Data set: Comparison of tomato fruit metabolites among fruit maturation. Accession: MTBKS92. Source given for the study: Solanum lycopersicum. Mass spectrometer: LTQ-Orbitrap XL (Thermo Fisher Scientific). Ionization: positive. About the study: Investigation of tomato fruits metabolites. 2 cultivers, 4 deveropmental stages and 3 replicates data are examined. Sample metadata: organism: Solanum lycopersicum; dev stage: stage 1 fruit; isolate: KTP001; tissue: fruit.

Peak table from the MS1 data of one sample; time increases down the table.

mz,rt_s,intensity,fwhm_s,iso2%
109.065,131,4.3e4,55,-
151.039,131,3.7e4,12,-
107.070,131,3.6e4,28,-
130.526,132,8.1e4,49,-
189.039,132,7.3e4,18,-
134.987,132,5.0e4,39,-
232.154,132,4.6e4,42,-
177.034,132,4.5e4,46,-
211.133,132,4.2e4,29,-
811.417,132,3.9e4,18,-
290.196,132,3.7e4,36,-
161.044,133,7.2e4,15,-
139.531,133,3.4e4,15,-
167.013,133,3.3e4,40,-
224.076,135,1.2e5,17,-
540.143,135,8.0e4,12,-
190.107,135,4.4e4,11,-
577.660,135,4.1e4,11,-
197.117,135,3.6e4,55,-
436.342,135,3.4e4,37,-
179.070,135,3.0e4,49,-
249.206,135,2.9e4,25,-
237.187,135,2.9e4,27,-
538.127,136,1.6e5,15,11
265.023,136,9.1e4,45,-
187.097,136,6.6e4,49,-
247.129,136,5.2e4,11,-
233.024,136,3.1e4,10,-
143.034,137,7.0e4,28,-
179.107,137,3.7e4,31,-
103.054,140,4.7e4,7,-
578.000,140,3.4e4,5,-
149.060,141,1.6e5,5,-
199.165,141,6.9e4,21,-
286.092,141,6.2e4,11,-
190.107,142,4.1e4,9,-
577.703,143,4.9e4,5,-
369.322,145,7.9e4,10,-
577.925,145,6.5e4,13,-
577.901,145,5.9e4,11,-
250.039,145,5.7e4,25,-
577.871,145,3.8e4,12,-
457.023,145,3.8e4,33,-
123.055,145,3.2e4,5,-
201.112,145,3.0e4,29,-
106.992,145,2.9e4,8,-
327.059,146,1.2e5,9,-
577.666,146,6.2e4,6,-
185.165,146,5.4e4,10,-
198.382,146,5.2e4,12,-
190.107,146,4.9e4,5,-
577.769,146,4.4e4,8,-
577.855,146,4.3e4,12,-
166.305,146,3.0e4,10,-
166.069,147,1.3e5,17,-
520.202,147,6.7e4,17,-
198.386,147,5.7e4,18,-
104.057,147,5.5e4,9,-
577.750,147,5.3e4,7,-
401.129,147,3.6e4,18,-
577.832,147,3.6e4,11,-
166.335,148,8.7e4,10,-
165.838,148,6.7e4,12,-
327.064,148,5.4e4,17,-
166.301,148,3.9e4,14,-
271.075,148,3.9e4,26,-
190.021,148,3.7e4,19,-
172.153,148,3.6e4,57,-
166.304,148,3.2e4,14,-
335.764,148,3.1e4,5,-
796.673,148,3.0e4,16,-
199.168,149,1.6e5,14,-
327.053,149,1.4e5,15,-
190.061,149,9.4e4,23,-
508.202,149,8.0e4,21,-
190.032,149,6.1e4,21,-
385.084,149,5.9e4,14,-
457.011,149,4.7e4,6,-
204.042,149,4.6e4,9,-
166.298,149,4.2e4,13,-
658.096,149,4.1e4,7,-
190.100,149,3.8e4,18,-
199.186,149,3.6e4,23,-
190.017,149,3.2e4,20,-
190.014,149,3.1e4,17,-
190.047,151,1.0e5,20,-
578.392,151,1.0e5,7,-
190.044,151,8.5e4,19,-
190.086,151,7.1e4,21,-
472.246,151,6.7e4,20,-
369.112,151,6.6e4,14,-
166.365,151,5.2e4,10,-
199.088,151,4.8e4,20,-
199.161,151,4.6e4,20,-
199.251,151,4.4e4,18,-
198.390,151,4.4e4,15,-
190.010,151,3.0e4,20,-
327.038,152,1.4e5,12,-
685.282,152,1.1e5,13,-
346.150,152,8.7e4,15,-
578.132,152,7.1e4,14,-
266.011,152,6.6e4,25,-
680.033,152,5.0e4,20,-
190.028,152,4.9e4,25,-
190.093,152,4.6e4,19,-
327.030,152,4.4e4,13,-
190.024,152,4.2e4,19,-
570.218,152,4.1e4,17,-
578.330,152,3.9e4,8,-
518.214,152,3.1e4,15,-
550.164,153,1.3e5,14,-
578.232,153,1.1e5,7,-
190.058,153,9.9e4,19,-
534.191,153,9.8e4,12,-
166.335,153,9.7e4,9,-
190.065,153,9.2e4,21,-
190.054,153,9.0e4,21,-
190.068,153,8.9e4,21,-
107.049,153,8.5e4,18,-
190.072,153,8.4e4,25,-
578.151,153,8.4e4,11,-
578.199,153,8.1e4,11,-
190.076,153,7.4e4,21,-
190.107,153,6.8e4,14,-
578.161,153,6.5e4,14,-
190.089,153,5.7e4,20,-
578.187,153,5.3e4,13,-
165.590,153,5.2e4,17,-
578.274,153,4.9e4,12,-
346.956,153,4.1e4,20,-
138.091,153,4.0e4,20,-
504.217,153,3.9e4,7,-
190.096,153,3.6e4,23,-
118.059,153,3.6e4,13,-
166.314,153,3.5e4,13,-
119.067,153,3.2e4,17,-
166.323,153,3.1e4,11,-
166.070,155,1.9e5,14,-
121.078,155,1.6e5,17,-
199.171,155,1.5e5,12,-
166.103,155,1.5e5,17,-
190.082,155,6.7e4,21,-
382.186,155,6.2e4,18,-
577.974,155,5.7e4,8,-
120.097,155,5.5e4,18,-
121.065,155,5.0e4,13,-
120.102,155,4.3e4,5,-
549.175,155,3.9e4,12,-
793.537,155,3.8e4,15,-
199.177,155,3.3e4,21,-
199.184,155,3.1e4,10,-
166.107,156,1.3e5,15,-
578.087,156,8.0e4,12,-
578.053,156,6.3e4,6,-
282.055,156,4.4e4,20,-
166.192,156,3.2e4,14,-
166.291,156,2.9e4,11,-
147.041,156,2.9e4,24,-
166.065,157,9.9e4,13,-
166.115,157,9.2e4,18,-
578.043,157,8.1e4,14,-
209.092,157,7.5e4,20,-
578.008,157,5.7e4,8,-
166.167,157,5.3e4,15,-
166.029,157,3.8e4,8,-
166.321,157,3.3e4,12,-
358.113,157,3.2e4,8,-
328.139,159,4.5e4,28,-
577.947,159,3.9e4,6,-
199.190,159,3.2e4,9,-
578.030,160,4.9e4,15,-
204.042,160,3.4e4,5,-
148.060,160,3.1e4,42,-
199.171,161,9.8e4,25,-
192.066,161,5.2e4,25,-
578.062,162,5.9e4,17,-
578.023,162,3.6e4,12,-
209.128,164,1.2e5,21,-
611.287,164,6.3e4,247,-
262.165,165,5.9e4,16,-
199.096,166,5.7e4,13,-
182.081,166,4.9e4,49,-
234.134,166,4.3e4,15,-
327.048,167,6.7e4,12,-
625.276,167,3.9e4,315,-
577.890,167,3.0e4,32,-
175.024,169,3.8e4,71,-
127.075,169,3.5e4,36,-
577.838,169,3.1e4,22,-
342.141,170,7.1e4,18,-
251.034,170,6.0e4,72,-
193.034,170,5.7e4,55,-
577.809,170,3.6e4,10,-
104.107,170,3.2e4,33,-
325.113,170,3.0e4,49,-
125.060,172,3.2e4,48,-
577.979,173,3.6e4,22,-
298.115,175,3.5e4,9,-
210.061,176,8.5e4,66,-
280.995,176,4.9e4,54,-
199.180,178,6.2e4,46,-
577.964,178,3.7e4,15,-
310.150,178,3.6e4,17,-
131.070,178,3.6e4,26,-
577.752,178,2.9e4,12,-
113.060,179,6.8e4,34,-
327.050,179,5.5e4,17,-
578.146,179,3.8e4,16,-
155.107,183,7.5e4,488,-
362.217,183,2.9e4,33,-
265.023,184,7.8e4,53,-
251.139,184,4.3e4,18,-
106.050,184,3.5e4,45,-
141.091,188,8.0e4,186,-
143.034,188,5.7e4,178,-
106.992,188,4.6e4,69,-
110.009,188,3.7e4,74,-
213.149,188,3.6e4,27,-
190.060,188,3.0e4,145,-
810.917,189,9.0e4,47,-
138.055,189,7.0e4,34,-
149.023,189,5.2e4,71,-
577.905,189,4.1e4,28,-
221.092,189,3.5e4,33,-
204.123,191,5.0e4,171,-
109.101,191,4.0e4,92,-
100.112,193,5.5e4,16,-
187.126,193,3.8e4,57,-
146.118,194,8.6e4,14,-
199.169,194,5.9e4,34,-
327.071,194,4.1e4,6,-
134.987,196,6.8e4,151,-
578.136,196,3.2e4,16,-
327.096,197,3.2e4,10,-
188.038,199,4.2e4,27,-
173.117,199,3.4e4,48,-
327.078,200,5.5e4,10,-
577.930,204,2.9e4,17,-
202.107,205,4.3e4,28,-
327.089,205,4.0e4,12,-
577.849,205,3.4e4,12,-
577.819,205,3.3e4,8,-
111.044,207,4.2e4,175,-
577.880,207,3.1e4,14,-
577.868,207,2.9e4,11,-
109.065,210,4.7e4,84,-
199.180,211,7.0e4,29,-
199.171,211,6.3e4,4,-
577.913,211,4.5e4,8,-
232.154,211,4.5e4,55,-
125.096,211,3.0e4,26,-
116.976,211,3.0e4,48,-
106.073,213,3.3e4,17,-
577.967,213,3.3e4,18,-
810.415,214,9.3e4,220,-
111.117,214,2.9e4,117,-
382.029,217,4.1e4,60,-
359.104,217,3.4e4,21,-
578.336,217,2.9e4,16,-
327.060,219,5.3e4,28,-
129.127,219,5.0e4,211,-
578.102,219,3.5e4,25,-
113.132,220,1.1e5,187,-
153.127,220,6.4e4,161,-
327.054,220,4.6e4,15,-
578.264,220,4.3e4,6,-
584.218,220,3.6e4,22,-
578.154,222,3.3e4,13,-
327.049,224,5.9e4,9,-
187.097,225,7.4e4,169,-
578.116,225,3.3e4,28,-
311.124,229,6.0e4,23,-
137.096,230,4.3e4,62,-
577.970,232,3.6e4,42,-
128.042,232,2.9e4,36,-
181.086,232,2.9e4,22,-
125.986,234,1.7e5,151,-
199.172,234,6.4e4,17,-
327.076,236,6.1e4,21,-
436.342,237,6.0e4,158,-
157.086,239,6.0e4,183,-
179.070,241,4.5e4,103,-
577.892,241,4.0e4,14,-
274.165,241,3.1e4,46,-
103.112,244,1.5e5,192,-
577.981,244,3.1e4,33,-
101.060,246,6.4e4,232,-
177.034,246,5.8e4,175,-
578.086,246,3.5e4,37,-
169.086,249,1.5e5,665,-
577.908,249,3.6e4,21,-
577.861,249,3.5e4,26,-
577.946,249,3.5e4,17,-
235.175,249,3.1e4,30,-
241.143,249,2.9e4,105,-
141.959,251,1.7e5,442,-
199.175,251,5.7e4,23,-
153.091,251,4.5e4,183,-
577.997,251,3.7e4,42,-
107.070,251,3.3e4,43,-
327.068,253,5.1e4,33,-
607.265,253,3.7e4,119,-
304.175,253,3.0e4,82,-
279.159,255,4.1e4,105,-
199.178,256,6.2e4,12,-
578.167,256,3.5e4,21,-
578.188,256,3.3e4,27,-
578.288,256,3.2e4,23,-
109.028,258,4.7e4,49,-
171.102,260,7.8e4,181,-
578.299,260,4.4e4,11,-
129.055,262,3.1e4,62,-
578.136,262,3.0e4,5,-
199.180,264,9.0e4,27,-
327.076,264,4.9e4,18,-
235.176,264,3.9e4,16,-
192.066,265,4.5e4,12,-
306.191,269,3.5e4,70,-
578.331,269,3.0e4,25,-
211.096,271,2.9e4,149,-
577.946,274,4.1e4,18,-
199.096,274,3.7e4,37,-
578.068,274,3.4e4,25,-
235.176,274,3.1e4,44,-
239.139,276,5.8e4,14,-
318.155,278,4.5e4,21,-
578.123,278,3.2e4,38,-
199.175,281,3.6e4,18,-
578.157,281,3.0e4,34,-
577.961,281,2.9e4,18,-
235.184,283,4.8e4,29,-
578.074,283,4.5e4,9,-
577.985,283,3.2e4,25,-
248.149,285,1.2e5,22,-
262.128,285,3.4e4,18,-
578.134,285,3.0e4,52,-
327.085,289,4.7e4,15,-
578.091,289,3.5e4,15,-
135.102,291,1.2e5,15,-
346.222,291,3.3e4,55,-
172.060,291,3.1e4,17,-
230.033,291,3.0e4,17,-
631.198,292,9.0e4,19,-
469.145,292,4.8e4,15,-
199.182,292,4.0e4,6,-
452.176,294,4.6e4,15,-
236.059,294,3.9e4,26,-
123.055,294,2.9e4,135,-
578.028,298,3.6e4,26,-
578.211,300,4.3e4,17,-
139.112,300,3.1e4,49,-
578.250,300,3.0e4,13,-
204.087,304,1.2e5,28,-
158.081,306,3.2e4,24,-
577.966,309,3.5e4,11,-
332.134,311,9.5e4,17,-
176.107,315,3.4e4,13,-
327.071,317,4.1e4,22,-
111.080,319,4.6e4,180,-
577.837,319,2.9e4,13,-
302.196,320,3.2e4,32,-
578.157,324,3.8e4,9,-
578.234,324,3.5e4,15,-
133.086,324,2.9e4,31,-
261.144,326,4.8e4,16,-
238.071,326,3.0e4,48,-
312.130,328,9.8e4,20,-
578.261,331,3.2e4,48,-
578.246,333,3.1e4,21,-
578.182,334,3.4e4,20,-
137.133,334,3.1e4,36,-
370.172,334,3.0e4,16,-
327.079,336,6.5e4,22,-
206.094,337,8.6e4,5,-
298.176,337,5.9e4,11,-
578.016,337,3.8e4,5,-
190.050,338,4.7e4,40,-
114.091,338,3.5e4,16,-
578.114,338,3.3e4,20,-
578.237,338,3.0e4,9,-
578.081,340,4.6e4,10,-
190.034,340,3.7e4,33,-
578.152,340,3.4e4,11,-
472.247,340,3.2e4,167,-
205.091,341,1.1e5,17,-
199.174,341,7.4e4,12,-
188.080,341,6.1e4,15,-
118.065,341,3.7e4,20,-
578.022,341,3.5e4,10,-
188.057,341,3.5e4,18,-
198.391,341,2.9e4,50,-
188.076,342,1.1e5,18,-
190.047,342,4.5e4,33,-
578.008,342,4.2e4,17,-
190.055,342,4.2e4,40,-
578.103,342,4.1e4,18,-
578.042,342,3.4e4,7,-
289.049,343,7.0e4,20,-
578.144,343,5.2e4,30,-
578.194,343,5.0e4,24,-
